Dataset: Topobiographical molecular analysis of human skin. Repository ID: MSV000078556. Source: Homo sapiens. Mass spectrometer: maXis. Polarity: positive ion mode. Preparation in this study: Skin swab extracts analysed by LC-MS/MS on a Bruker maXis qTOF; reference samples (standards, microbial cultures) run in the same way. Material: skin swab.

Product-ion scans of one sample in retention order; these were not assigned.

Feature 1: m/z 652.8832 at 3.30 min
{"peaks": [[95.0486, 10], [133.0867, 26], [155.0683, 12], [217.1055, 10], [296.1424, 10], [337.1052, 24], [338.1119, 14], [343.1012, 14], [348.8385, 11], [349.1898, 22], [363.1181, 10], [365.1275, 10], [375.1986, 12], [393.2126, 11], [437.2444, 13], [439.2646, 10], [463.2405, 11], [481.2694, 11], [525.2841, 12], [562.1907, 10], [633.3660, 11], [641.8778, 45], [642.3892, 17], [644.3577, 28], [644.8624, 27], [645.3680, 13], [650.3953, 100], [650.9011, 56]]}

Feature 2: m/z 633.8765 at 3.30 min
{"peaks": [[133.0862, 21], [177.1128, 25], [195.1189, 15], [200.1033, 11], [217.1058, 11], [270.1488, 13], [283.1714, 16], [316.1885, 12], [419.2290, 16], [437.2435, 17], [462.6502, 12], [463.2534, 14], [470.7807, 11], [579.6719, 11], [605.3337, 11], [608.3065, 11], [608.7870, 12], [622.3456, 23], [622.8489, 49], [623.3457, 19], [624.8689, 13], [627.7946, 15], [630.3336, 34], [630.8599, 100], [631.3591, 56], [631.5062, 16], [631.8585, 50], [632.3550, 26]]}

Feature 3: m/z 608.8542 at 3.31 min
{"peaks": [[91.0458, 22], [122.0669, 23], [127.0435, 22], [133.0854, 25], [140.0435, 24], [143.1188, 22], [179.0739, 25], [195.1258, 26], [267.1639, 42], [308.1892, 25], [360.2106, 23], [365.1378, 29], [376.1017, 28], [437.2450, 25], [438.2436, 24], [463.6728, 23], [481.2722, 71], [580.0214, 23], [589.8545, 40], [598.3582, 78], [598.8455, 35], [600.3351, 100], [600.8313, 23], [601.3244, 27], [601.8342, 23], [602.8519, 34], [606.3722, 54], [606.8578, 32]]}

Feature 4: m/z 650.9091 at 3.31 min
{"peaks": [[133.0831, 37], [145.0853, 25], [157.0816, 24], [177.0682, 25], [177.1053, 42], [181.0855, 32], [201.1226, 27], [239.1234, 27], [261.1281, 29], [305.1515, 56], [337.1076, 69], [338.1093, 39], [365.1416, 32], [393.2089, 31], [435.2260, 25], [437.2319, 64], [481.2668, 58], [507.2788, 25], [525.2877, 33], [547.2723, 29], [556.2059, 24], [641.8842, 100], [642.3714, 36], [643.3849, 35], [644.3631, 83], [644.8538, 42], [645.3642, 49], [649.2150, 34]]}

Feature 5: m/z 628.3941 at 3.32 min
{"peaks": [[102.0694, 9], [122.0647, 10], [131.0722, 10], [133.0885, 16], [147.0448, 12], [177.1133, 9], [261.1335, 13], [305.1518, 10], [326.1530, 9], [327.1483, 10], [330.1036, 9], [393.2096, 17], [437.2405, 14], [482.2552, 9], [503.2364, 11], [525.2973, 16], [599.7067, 9], [611.3558, 9], [611.8667, 10], [619.8700, 55], [620.3690, 33], [620.8700, 30], [621.3829, 14], [622.3467, 100], [622.8488, 43], [623.3542, 9], [623.4929, 9], [626.3329, 11]]}

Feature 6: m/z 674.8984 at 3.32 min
{"peaks": [[133.0886, 52], [139.0782, 27], [145.1044, 18], [146.0952, 18], [217.1058, 22], [305.1609, 30], [331.1750, 22], [337.1045, 22], [343.0981, 19], [349.1777, 20], [365.1343, 27], [437.2365, 29], [481.2598, 58], [482.2650, 29], [492.5257, 19], [525.2886, 21], [591.3065, 25], [633.3539, 18], [633.8461, 26], [645.2999, 19], [663.9003, 29], [664.3991, 32], [664.9075, 22], [666.3666, 53], [666.8764, 20], [667.3777, 26], [672.4075, 100], [672.9068, 81]]}

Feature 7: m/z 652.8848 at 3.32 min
{"peaks": [[111.0446, 35], [129.0570, 18], [133.0853, 77], [156.0641, 19], [218.1017, 18], [220.0379, 18], [239.1458, 24], [243.1212, 30], [247.1053, 20], [271.1136, 20], [298.1575, 23], [335.1837, 23], [337.1063, 43], [338.2006, 21], [349.1838, 47], [371.2238, 41], [375.1917, 18], [437.2324, 30], [481.2659, 27], [525.2892, 33], [633.3810, 20], [641.8857, 35], [642.3807, 34], [642.8816, 34], [644.3618, 55], [644.8718, 30], [650.4011, 88], [650.8962, 100]]}

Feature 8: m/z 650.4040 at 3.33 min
{"peaks": [[113.0622, 29], [133.0875, 29], [134.0921, 31], [209.0832, 31], [261.1296, 40], [263.1366, 31], [302.1599, 31], [337.1013, 49], [347.0751, 35], [366.1324, 45], [386.1540, 31], [393.2078, 79], [409.1621, 29], [437.2314, 57], [510.1487, 29], [525.2815, 49], [545.0374, 31], [551.3008, 31], [566.2974, 51], [569.3214, 40], [583.7812, 35], [613.3342, 40], [622.3169, 33], [634.3656, 41], [641.8868, 100], [642.3877, 67], [644.3570, 49], [645.3586, 48]]}

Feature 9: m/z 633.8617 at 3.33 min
{"peaks": [[109.0704, 15], [133.0875, 53], [166.0928, 16], [199.1033, 15], [209.1407, 15], [217.1058, 26], [305.1591, 25], [317.8514, 16], [331.1738, 16], [337.1109, 19], [349.1849, 28], [371.2285, 15], [393.2048, 19], [437.2389, 21], [438.2408, 20], [536.7009, 16], [610.3021, 16], [611.3552, 18], [622.3580, 47], [622.8410, 43], [623.3516, 35], [629.5242, 16], [629.9996, 20], [630.3194, 34], [630.8596, 100], [631.3628, 96], [631.8635, 72], [632.3446, 17]]}

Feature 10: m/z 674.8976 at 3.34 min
{"peaks": [[117.0908, 16], [133.0867, 17], [134.0875, 15], [177.1139, 17], [217.1104, 9], [239.1522, 12], [331.1667, 13], [365.1354, 19], [438.2330, 11], [448.7679, 10], [459.2779, 11], [463.2574, 9], [481.2566, 12], [519.2756, 10], [569.3126, 9], [641.3615, 11], [653.3776, 10], [655.2399, 10], [655.8830, 16], [663.8978, 20], [664.3922, 29], [664.8889, 19], [666.3782, 31], [666.8809, 33], [669.3835, 11], [672.4087, 100], [672.9142, 76], [673.2321, 14]]}

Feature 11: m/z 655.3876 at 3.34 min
{"peaks": [[115.0764, 7], [133.0859, 14], [134.0852, 7], [155.0681, 7], [218.1075, 10], [291.1377, 9], [305.1608, 11], [307.1000, 11], [327.1410, 10], [331.1157, 7], [337.0988, 8], [349.1776, 7], [375.1932, 9], [390.7188, 8], [393.2082, 13], [437.2362, 11], [521.2617, 7], [525.2938, 8], [570.3148, 11], [581.3242, 7], [634.3586, 7], [644.3577, 53], [644.8649, 16], [645.3640, 15], [652.3433, 19], [652.8748, 100], [653.3779, 87], [653.8787, 28]]}

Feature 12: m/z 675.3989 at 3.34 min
{"peaks": [[111.0458, 12], [133.0866, 41], [181.0519, 25], [182.0487, 12], [238.1067, 12], [261.1208, 15], [350.1876, 14], [393.2108, 13], [419.2251, 12], [437.2361, 16], [472.2872, 12], [507.2857, 12], [508.6722, 12], [525.2823, 19], [591.3200, 16], [613.3348, 15], [652.8450, 12], [653.3777, 15], [663.8927, 37], [664.3971, 15], [664.8955, 16], [666.3702, 17], [666.8705, 19], [667.3805, 16], [672.4067, 77], [672.9099, 78], [673.4170, 27], [675.3893, 100]]}

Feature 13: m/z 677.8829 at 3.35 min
{"peaks": [[131.0736, 14], [133.0860, 16], [177.1115, 12], [261.1420, 10], [283.1802, 8], [302.1530, 7], [331.1736, 7], [337.1030, 18], [365.1320, 19], [366.1378, 12], [375.1113, 14], [393.1977, 9], [481.2642, 12], [514.2997, 7], [514.8068, 8], [525.2838, 9], [577.2999, 9], [652.3259, 9], [655.3565, 14], [659.8350, 8], [666.3683, 12], [666.8754, 17], [667.3802, 12], [674.3645, 11], [674.8813, 97], [675.3870, 100], [675.7770, 9], [675.8884, 38]]}

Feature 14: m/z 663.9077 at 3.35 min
{"peaks": [[133.0841, 65], [177.1169, 52], [308.1891, 54], [323.1474, 56], [323.1867, 75], [327.1959, 48], [349.0296, 50], [349.1866, 50], [351.1860, 100], [351.2135, 71], [365.1402, 67], [437.2349, 63], [481.2587, 50], [483.4259, 56], [497.2048, 46], [498.2294, 52], [524.1412, 50], [525.2941, 54], [610.8734, 48], [610.9864, 63], [616.6361, 48], [638.6756, 48], [647.3406, 46], [655.3735, 83], [660.8718, 69], [661.1978, 46], [661.3582, 63], [661.8598, 46]]}

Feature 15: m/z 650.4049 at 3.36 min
{"peaks": [[115.0666, 27], [133.0836, 70], [158.0949, 27], [167.0705, 27], [195.1233, 43], [220.1441, 29], [261.1373, 35], [267.1606, 29], [283.1784, 35], [337.1057, 97], [347.0809, 29], [360.0974, 32], [393.2060, 45], [426.2598, 32], [437.2329, 46], [481.2599, 44], [525.2887, 48], [563.3084, 30], [596.5658, 30], [617.3672, 30], [630.3276, 49], [641.8820, 75], [642.3891, 100], [642.8863, 56], [644.3599, 82], [644.8582, 85], [645.3667, 60], [647.7872, 35]]}

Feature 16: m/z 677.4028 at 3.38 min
{"peaks": [[111.0456, 6], [132.1081, 5], [133.0862, 18], [151.0429, 15], [177.1132, 7], [181.0523, 11], [283.1703, 8], [295.0783, 8], [305.1572, 6], [313.0938, 19], [314.0961, 7], [337.1117, 6], [345.1684, 7], [349.1849, 15], [365.1350, 10], [453.1863, 6], [454.1964, 5], [481.2578, 16], [525.2849, 14], [569.3016, 6], [665.3961, 5], [666.3730, 21], [666.8772, 11], [667.3917, 7], [674.3611, 16], [674.8853, 100], [675.3889, 57], [675.8890, 35]]}

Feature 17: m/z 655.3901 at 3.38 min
{"peaks": [[111.0489, 12], [112.0540, 13], [133.0860, 33], [134.0921, 20], [139.0453, 11], [155.0678, 12], [177.1112, 34], [178.1165, 14], [199.0962, 15], [209.1149, 11], [281.2132, 11], [337.1020, 23], [338.1151, 12], [347.0812, 22], [349.1895, 15], [375.1923, 15], [437.2340, 14], [563.1527, 12], [624.8949, 12], [633.3646, 14], [644.3652, 27], [644.8586, 25], [645.3536, 16], [652.3457, 48], [652.8738, 100], [653.1693, 13], [653.3768, 64], [653.8781, 44]]}

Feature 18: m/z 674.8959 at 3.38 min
{"peaks": [[133.0860, 47], [151.0395, 43], [177.1135, 12], [181.0484, 35], [182.0553, 11], [199.0921, 12], [217.1046, 11], [221.1453, 12], [261.1348, 22], [295.0828, 17], [305.1591, 18], [313.0906, 66], [314.1019, 13], [331.1559, 13], [343.1020, 19], [344.1035, 13], [349.1830, 23], [437.2351, 11], [481.2606, 21], [569.3123, 15], [655.3858, 13], [663.9026, 67], [664.3957, 24], [664.9033, 11], [666.3721, 55], [666.8754, 29], [672.4078, 100], [672.9114, 92]]}

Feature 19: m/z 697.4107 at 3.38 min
{"peaks": [[91.0534, 8], [133.0854, 12], [155.1044, 7], [199.0958, 9], [201.1142, 12], [261.1302, 8], [294.1614, 8], [305.1587, 14], [337.1093, 10], [349.1830, 15], [350.1914, 10], [393.2097, 18], [419.2208, 10], [437.2413, 16], [481.2537, 12], [547.2688, 9], [573.2832, 9], [674.3516, 10], [685.9132, 10], [686.4169, 18], [688.3846, 21], [688.8792, 8], [689.3895, 8], [694.3289, 11], [694.4204, 59], [694.9241, 57], [695.4246, 26], [697.4016, 100]]}

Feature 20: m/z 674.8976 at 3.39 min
{"peaks": [[111.0419, 7], [133.0858, 15], [137.0565, 9], [151.0384, 35], [177.1129, 7], [181.0501, 24], [261.1328, 11], [287.1463, 8], [295.0809, 12], [313.0927, 60], [314.0967, 9], [332.1606, 7], [343.1018, 10], [345.1660, 9], [375.2156, 7], [393.2137, 10], [437.2348, 7], [438.2460, 10], [481.2611, 15], [525.2831, 14], [655.3849, 8], [663.8934, 29], [664.4020, 14], [666.3747, 19], [666.8744, 18], [667.3790, 12], [672.4089, 100], [672.9106, 87]]}

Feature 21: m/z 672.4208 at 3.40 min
{"peaks": [[125.0592, 21], [133.0871, 65], [137.0592, 25], [144.0837, 15], [151.0386, 49], [152.0421, 16], [177.1096, 27], [181.0506, 100], [199.0563, 24], [217.1026, 16], [261.1360, 16], [287.1460, 16], [305.1530, 29], [313.0900, 93], [314.0902, 19], [331.1593, 25], [331.1758, 16], [343.1018, 46], [344.1007, 17], [437.2358, 32], [481.2619, 34], [549.2790, 16], [663.8954, 63], [664.4083, 32], [664.8923, 20], [665.4011, 23], [666.3783, 34], [666.8753, 41]]}

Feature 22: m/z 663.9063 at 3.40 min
{"peaks": [[168.1284, 10], [173.0778, 9], [217.1055, 10], [221.1424, 9], [232.1259, 9], [300.2038, 9], [306.0849, 11], [307.1815, 15], [311.1176, 10], [320.1454, 9], [327.2072, 10], [337.0995, 9], [342.2236, 9], [349.1910, 20], [389.0939, 9], [393.2168, 13], [437.2306, 20], [481.2627, 15], [503.2794, 14], [533.2799, 9], [551.8307, 10], [577.6921, 9], [613.6436, 9], [641.8908, 15], [655.3773, 12], [659.2586, 9], [661.3816, 10], [663.8987, 100]]}

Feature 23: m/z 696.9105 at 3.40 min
{"peaks": [[125.0592, 7], [131.0680, 11], [133.0875, 26], [137.0645, 15], [141.0948, 7], [178.0910, 7], [195.1176, 8], [199.0979, 10], [220.1000, 7], [261.1314, 8], [287.1514, 13], [305.1579, 13], [349.1806, 13], [371.2280, 12], [383.2219, 8], [384.1761, 7], [419.2251, 8], [437.2322, 19], [569.3236, 7], [628.3629, 9], [685.9073, 21], [686.4113, 33], [688.3847, 11], [688.8926, 15], [694.4221, 63], [694.9186, 64], [695.2203, 12], [696.9001, 100]]}

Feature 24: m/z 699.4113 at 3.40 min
{"peaks": [[177.1135, 12], [199.0557, 8], [233.0746, 7], [243.1257, 7], [265.1639, 11], [305.1642, 8], [323.1441, 8], [331.1725, 11], [351.1782, 8], [393.2097, 11], [413.2706, 7], [437.2396, 8], [569.3138, 10], [604.2925, 7], [613.3329, 10], [636.3269, 10], [686.9299, 7], [688.3931, 20], [688.8891, 20], [689.3873, 16], [695.3658, 7], [695.4219, 7], [696.2101, 9], [696.3684, 36], [696.8964, 100], [697.2424, 37], [697.4046, 66], [697.9048, 35]]}

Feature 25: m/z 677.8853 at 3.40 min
{"peaks": [[133.0863, 13], [137.0599, 10], [151.0391, 30], [155.0712, 9], [169.0462, 7], [177.1098, 11], [232.1471, 7], [283.1772, 7], [313.0915, 26], [314.0987, 9], [349.1856, 12], [365.1357, 28], [366.1385, 9], [393.2080, 20], [394.2143, 11], [419.2169, 7], [482.2649, 7], [525.2941, 10], [609.3025, 8], [624.3707, 9], [666.3778, 13], [666.8740, 14], [674.3586, 15], [674.4090, 7], [674.8890, 100], [675.2642, 7], [675.3868, 87], [675.8892, 62]]}

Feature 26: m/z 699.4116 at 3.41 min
{"peaks": [[133.0860, 6], [177.1146, 4], [181.0526, 5], [197.0747, 4], [217.1021, 4], [221.1435, 5], [305.1599, 6], [327.1916, 4], [332.1800, 4], [349.1734, 4], [375.1981, 4], [437.2453, 9], [481.2683, 6], [482.2666, 5], [483.4874, 3], [507.2757, 4], [525.2897, 11], [653.3371, 4], [675.3847, 5], [688.3849, 12], [688.8936, 11], [689.3951, 3], [695.4225, 5], [696.3696, 21], [696.8990, 100], [697.2441, 10], [697.4017, 68], [697.9017, 20]]}

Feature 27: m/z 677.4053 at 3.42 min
{"peaks": [[133.0858, 36], [151.0396, 33], [152.0422, 21], [157.0841, 10], [181.0493, 32], [182.0553, 14], [199.0962, 14], [221.1351, 17], [256.0926, 11], [261.1239, 16], [305.1568, 17], [309.6674, 11], [313.0937, 66], [314.0935, 28], [332.1550, 11], [337.1003, 18], [338.1093, 12], [349.1967, 14], [365.1358, 38], [437.2401, 16], [525.2880, 14], [666.3690, 26], [666.8724, 17], [674.3627, 25], [674.8856, 100], [675.1597, 17], [675.3893, 57], [675.8906, 18]]}

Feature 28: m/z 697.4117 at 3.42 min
{"peaks": [[95.0499, 10], [133.0879, 25], [217.1066, 11], [261.1296, 20], [305.1603, 20], [349.1846, 10], [393.2113, 10], [437.2416, 10], [463.2534, 9], [479.2476, 10], [481.2585, 15], [482.2600, 10], [525.2825, 14], [547.2760, 9], [562.2851, 9], [569.3125, 12], [609.2974, 8], [677.4014, 9], [677.9034, 9], [685.9070, 29], [686.4206, 14], [688.3893, 25], [688.8924, 22], [689.3891, 12], [694.4214, 100], [694.9274, 57], [695.2322, 9], [695.4260, 42]]}

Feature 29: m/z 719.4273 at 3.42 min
{"peaks": [[113.0622, 12], [133.0865, 33], [177.1143, 21], [181.0496, 63], [185.0722, 17], [200.0583, 18], [221.1410, 16], [243.1208, 18], [267.0632, 13], [305.1614, 24], [325.0902, 17], [331.1779, 21], [344.1039, 16], [345.1056, 13], [375.2036, 19], [393.2107, 19], [437.2377, 35], [481.2599, 15], [525.2830, 31], [569.3180, 19], [674.2501, 17], [707.9293, 28], [708.4179, 30], [710.3964, 17], [711.3906, 17], [716.4366, 100], [716.9359, 85], [717.4311, 38]]}

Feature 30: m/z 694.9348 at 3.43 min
{"peaks": [[111.0458, 21], [133.0866, 77], [221.1403, 22], [305.1524, 21], [307.1569, 21], [313.0878, 34], [349.1817, 19], [350.1876, 20], [393.2079, 32], [394.2182, 25], [437.2401, 23], [481.2598, 36], [482.2647, 28], [503.3119, 19], [525.2991, 38], [547.2653, 25], [569.3187, 17], [685.9087, 73], [686.4124, 100], [686.9119, 32], [687.4172, 27], [688.3823, 80], [688.8876, 42], [689.3975, 36]]}

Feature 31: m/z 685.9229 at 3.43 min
{"peaks": [[111.0524, 39], [119.0545, 48], [125.0592, 41], [133.0875, 80], [137.0598, 48], [177.1125, 57], [185.0775, 39], [217.1031, 39], [239.1489, 38], [244.9940, 38], [265.1638, 43], [285.0737, 43], [305.1497, 52], [331.1736, 41], [344.1172, 41], [355.1781, 39], [481.2697, 75], [491.1897, 38], [509.2509, 38], [588.4838, 41], [598.2616, 43], [600.1304, 41], [611.8763, 43], [623.2496, 39], [677.3988, 80], [677.8900, 100], [682.3748, 71], [683.2659, 50]]}

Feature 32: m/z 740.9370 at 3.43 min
{"peaks": [[133.0865, 37], [137.0584, 10], [157.0890, 10], [219.1246, 10], [220.1264, 10], [285.1375, 10], [309.1357, 9], [331.1818, 15], [370.7116, 11], [373.1808, 13], [393.2156, 20], [481.2571, 13], [500.3531, 10], [525.2870, 10], [569.3169, 10], [599.3076, 10], [637.3268, 11], [657.3758, 12], [699.9076, 13], [729.9427, 11], [730.4399, 22], [732.4171, 21], [734.4034, 13], [736.0283, 10], [737.2856, 13], [738.4500, 100], [738.9519, 55], [739.2226, 20]]}

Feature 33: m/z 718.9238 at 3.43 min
{"peaks": [[129.0550, 6], [133.0862, 17], [181.0502, 24], [181.0869, 7], [199.0618, 9], [217.1031, 9], [283.1769, 8], [305.1594, 11], [313.1519, 7], [325.0945, 8], [331.1568, 8], [331.1945, 7], [349.1813, 9], [393.2094, 10], [415.2509, 7], [437.2339, 23], [481.2547, 15], [525.2833, 8], [525.3190, 8], [673.2581, 11], [677.4009, 8], [707.9244, 13], [708.9221, 9], [710.3955, 10], [710.9019, 8], [716.4355, 83], [716.9359, 40], [718.9162, 100]]}

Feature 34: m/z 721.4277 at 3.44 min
{"peaks": [[133.0845, 24], [151.0751, 6], [177.1120, 14], [181.0503, 29], [206.1155, 7], [235.1006, 6], [246.1592, 7], [248.0343, 6], [261.1312, 11], [305.1595, 7], [343.1059, 9], [346.2033, 6], [393.2074, 8], [437.2374, 9], [481.2596, 11], [525.2803, 15], [551.3127, 7], [569.3091, 7], [657.3605, 7], [673.2432, 12], [710.4012, 12], [710.9034, 14], [711.3940, 10], [717.9391, 7], [718.3787, 27], [718.9114, 100], [719.4174, 71], [719.9153, 37]]}

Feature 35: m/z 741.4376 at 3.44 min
{"peaks": [[133.0871, 27], [177.1084, 19], [200.1454, 9], [201.1149, 8], [221.1384, 10], [261.1280, 9], [287.1508, 11], [291.0835, 10], [324.2098, 9], [393.2092, 10], [463.2467, 9], [479.2473, 9], [481.2642, 9], [507.2795, 9], [525.2899, 26], [526.2955, 11], [569.3137, 10], [729.9332, 16], [730.4289, 18], [730.9293, 10], [732.4039, 12], [732.9121, 9], [738.3687, 11], [738.4528, 62], [738.9493, 48], [739.2203, 9], [739.4505, 30], [741.4288, 100]]}

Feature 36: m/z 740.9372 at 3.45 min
{"peaks": [[124.0053, 6], [129.1067, 6], [133.0855, 20], [175.0905, 7], [221.1414, 8], [261.1258, 13], [269.1465, 8], [305.1588, 7], [327.2047, 9], [376.1964, 7], [393.2126, 16], [415.2735, 6], [459.2823, 6], [481.2621, 12], [501.2429, 7], [525.2836, 9], [569.3160, 7], [570.3159, 8], [645.3657, 6], [684.1915, 6], [729.9338, 13], [730.4337, 17], [732.4170, 21], [732.9137, 12], [737.4424, 7], [738.4486, 100], [738.9498, 69], [739.2178, 7]]}

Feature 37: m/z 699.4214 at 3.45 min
{"peaks": [[89.0618, 14], [95.0518, 28], [111.0426, 24], [133.0858, 30], [134.0898, 19], [177.1104, 21], [181.0427, 12], [193.1010, 16], [205.0802, 13], [283.1782, 22], [284.1715, 14], [327.2049, 23], [393.2117, 21], [481.2570, 19], [504.5600, 15], [587.3367, 12], [655.3723, 15], [677.4166, 13], [687.8991, 14], [688.3858, 15], [689.3896, 14], [695.9253, 14], [696.2255, 17], [696.3778, 21], [696.8976, 83], [697.2449, 100], [697.4073, 58], [697.9058, 28]]}

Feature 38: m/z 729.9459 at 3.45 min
{"peaks": [[133.0863, 43], [135.0816, 83], [217.1163, 52], [219.0511, 54], [246.1468, 39], [267.1021, 43], [305.1616, 70], [317.0580, 43], [337.1038, 44], [384.1525, 44], [417.2204, 43], [427.6566, 41], [481.2692, 57], [538.2173, 41], [552.3116, 39], [575.7725, 41], [598.7822, 41], [613.3380, 44], [618.2963, 39], [632.8859, 41], [633.3361, 39], [672.6386, 41], [707.3458, 46], [721.4360, 100], [721.9016, 41], [727.4091, 74], [727.9008, 69], [728.2641, 41]]}

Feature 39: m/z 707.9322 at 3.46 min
{"peaks": [[89.0611, 6], [133.0864, 9], [139.0747, 6], [144.0765, 6], [155.0697, 10], [177.1108, 14], [199.0949, 9], [245.1372, 6], [321.0317, 6], [349.1842, 13], [365.1361, 13], [366.1386, 9], [373.1848, 6], [393.2172, 8], [395.2356, 6], [396.9251, 6], [463.2705, 6], [525.2814, 9], [547.2630, 8], [576.1781, 7], [588.1994, 7], [610.3726, 7], [636.7078, 7], [687.6749, 7], [697.3317, 6], [699.4132, 7], [700.4114, 11], [707.9234, 100]]}

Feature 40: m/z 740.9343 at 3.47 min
{"peaks": [[133.0854, 10], [177.1113, 10], [287.1470, 5], [305.1609, 4], [338.1129, 4], [393.2049, 5], [415.2451, 4], [481.2599, 9], [482.2591, 5], [507.2988, 4], [525.2895, 4], [531.6282, 4], [551.3015, 5], [569.3218, 4], [573.2914, 5], [591.2798, 4], [610.2105, 4], [657.3676, 4], [729.9340, 16], [730.4283, 8], [730.9374, 7], [732.4154, 8], [732.9188, 11], [733.4246, 6], [738.4478, 60], [738.9530, 56], [739.3130, 8], [740.9244, 100]]}

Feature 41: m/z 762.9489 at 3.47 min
{"peaks": [[119.0502, 9], [131.0522, 6], [133.0842, 14], [155.0696, 5], [177.1124, 10], [181.0532, 8], [239.1441, 6], [283.1761, 9], [287.1530, 7], [343.1043, 14], [349.1845, 7], [361.7972, 6], [375.1955, 11], [437.2418, 7], [464.2532, 6], [481.2645, 6], [490.7317, 6], [525.2907, 7], [547.2713, 8], [569.3115, 6], [570.3260, 6], [754.4416, 9], [754.9427, 10], [759.4363, 6], [760.4613, 55], [760.8950, 8], [760.9587, 42], [762.9390, 100]]}

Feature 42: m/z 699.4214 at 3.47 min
{"peaks": [[91.0489, 61], [113.0591, 50], [130.0754, 59], [133.0710, 48], [141.0948, 46], [155.0709, 48], [158.0799, 61], [169.0908, 50], [199.0949, 46], [239.1449, 67], [245.1373, 46], [250.1430, 50], [263.1463, 48], [281.1732, 59], [283.0533, 46], [330.0929, 50], [334.7108, 46], [369.1287, 48], [389.1957, 46], [436.2054, 54], [481.2910, 59], [580.8357, 50], [634.1920, 48], [696.3641, 87], [696.8931, 83], [697.2526, 91], [697.3959, 100], [697.8900, 80]]}

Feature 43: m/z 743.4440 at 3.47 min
{"peaks": [[127.0749, 6], [133.0853, 12], [155.0623, 11], [188.1056, 6], [217.1035, 7], [338.1020, 6], [349.1818, 13], [375.1968, 9], [393.2071, 9], [435.2260, 9], [437.2342, 9], [481.2566, 14], [525.2901, 11], [569.3265, 7], [572.5569, 6], [604.3558, 6], [614.3450, 6], [722.4243, 8], [732.4178, 9], [732.9156, 12], [733.4031, 10], [739.9528, 12], [740.3330, 7], [740.3984, 11], [740.9234, 78], [741.4274, 100], [741.5717, 6], [741.9219, 50]]}

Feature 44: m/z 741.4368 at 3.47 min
{"peaks": [[111.0445, 8], [131.0696, 9], [133.0880, 30], [135.0932, 7], [177.1124, 10], [199.0959, 10], [217.1055, 8], [285.1275, 8], [349.1863, 8], [362.1906, 9], [375.2000, 10], [393.2127, 9], [438.2400, 10], [463.2690, 9], [481.2626, 10], [525.2896, 13], [590.3761, 8], [729.9326, 9], [730.4269, 12], [730.9352, 8], [732.4158, 18], [732.9001, 15], [738.4504, 55], [738.9488, 55], [739.2193, 19], [739.3070, 7], [739.4490, 28], [741.4277, 100]]}

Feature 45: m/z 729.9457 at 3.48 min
{"peaks": [[133.0872, 18], [135.0400, 10], [137.0626, 9], [177.1119, 21], [181.0598, 10], [202.0881, 10], [207.1358, 9], [255.1549, 9], [265.1821, 10], [291.1209, 10], [301.1725, 10], [343.1030, 14], [409.0054, 10], [419.2209, 12], [455.2436, 11], [463.2534, 10], [480.2360, 10], [525.2888, 12], [581.1472, 10], [627.2617, 10], [633.2711, 11], [634.3101, 10], [721.4192, 14], [722.2586, 10], [727.3905, 12], [728.3250, 20], [728.4136, 10], [729.9356, 100]]}

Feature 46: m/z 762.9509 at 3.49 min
{"peaks": [[133.0858, 19], [135.0678, 15], [144.0765, 9], [175.1010, 8], [181.0503, 11], [222.1447, 10], [230.1039, 9], [284.1951, 9], [305.1545, 17], [343.1038, 17], [389.1762, 10], [393.2059, 10], [406.2640, 8], [481.2641, 10], [500.8115, 9], [521.2667, 9], [525.2913, 12], [527.2948, 10], [657.3530, 12], [732.4141, 8], [751.9495, 12], [752.4587, 13], [752.9487, 11], [754.4271, 18], [754.9160, 13], [760.4625, 82], [760.9627, 100], [761.4058, 10]]}

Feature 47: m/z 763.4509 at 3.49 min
{"peaks": [[133.0854, 26], [134.0886, 16], [177.1145, 11], [183.0842, 10], [195.1240, 14], [227.1039, 16], [324.0740, 10], [349.1837, 15], [393.2108, 11], [415.2598, 13], [426.2313, 16], [437.2343, 10], [463.2446, 10], [481.2608, 16], [508.2871, 11], [525.2929, 10], [569.3146, 17], [665.3420, 11], [672.9689, 10], [751.9387, 16], [752.4606, 11], [755.4343, 11], [759.3116, 11], [760.2104, 11], [760.4586, 83], [760.9667, 43], [761.4552, 19], [763.4396, 100]]}

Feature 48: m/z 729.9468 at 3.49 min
{"peaks": [[126.0774, 64], [133.0853, 100], [139.0759, 43], [146.0905, 47], [181.0615, 42], [185.0929, 42], [198.1339, 42], [207.1204, 49], [221.1395, 45], [239.1511, 43], [245.0907, 45], [268.0030, 47], [315.1811, 45], [328.0769, 43], [372.2523, 47], [437.2274, 55], [487.7372, 43], [499.7531, 47], [503.2660, 43], [519.2510, 43], [525.2874, 64], [526.3242, 45], [531.3304, 45], [699.6609, 43], [717.4368, 62], [721.2867, 47], [723.9001, 47], [727.4009, 47]]}

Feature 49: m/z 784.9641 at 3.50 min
{"peaks": [[110.0750, 12], [134.0884, 19], [136.0748, 15], [177.1127, 23], [221.1070, 13], [221.1306, 19], [239.1459, 17], [346.7032, 12], [349.1896, 19], [365.1394, 78], [366.1353, 20], [481.2634, 27], [511.2499, 12], [525.2943, 17], [588.8268, 13], [609.3321, 13], [613.3581, 14], [674.8840, 15], [679.3279, 12], [715.8616, 13], [751.4053, 13], [765.8177, 14], [774.4578, 16], [774.9640, 17], [781.8616, 15], [782.4728, 63], [782.9805, 100], [783.2516, 26]]}

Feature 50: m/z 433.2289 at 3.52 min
{"peaks": [[107.0502, 29], [108.0621, 7], [115.0527, 7], [116.0605, 7], [131.0491, 16], [141.0924, 11], [142.0884, 8], [159.0812, 11], [160.0784, 7], [173.0971, 11], [187.1106, 20], [189.1313, 11], [203.0672, 7], [227.1257, 7], [238.0915, 8], [251.2101, 8], [255.1962, 6], [265.1044, 7], [295.2843, 6], [299.1643, 8], [307.1684, 100], [308.1716, 19], [349.1826, 29], [361.1819, 14], [362.1816, 10], [380.2154, 6], [413.1775, 7], [431.2410, 7]]}

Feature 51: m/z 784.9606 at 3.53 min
{"peaks": [[130.0550, 9], [133.0864, 16], [157.1015, 10], [177.1143, 14], [251.1597, 13], [292.1123, 9], [309.1613, 14], [365.1388, 35], [366.1408, 16], [437.2336, 21], [481.2584, 19], [525.2903, 12], [530.6202, 9], [569.3192, 12], [613.3495, 9], [639.3566, 10], [681.3655, 15], [712.4874, 9], [765.9512, 10], [774.4545, 22], [776.4410, 12], [776.9377, 11], [777.4479, 12], [782.4767, 47], [782.9691, 42], [783.2422, 22], [783.4064, 11], [784.9525, 100]]}
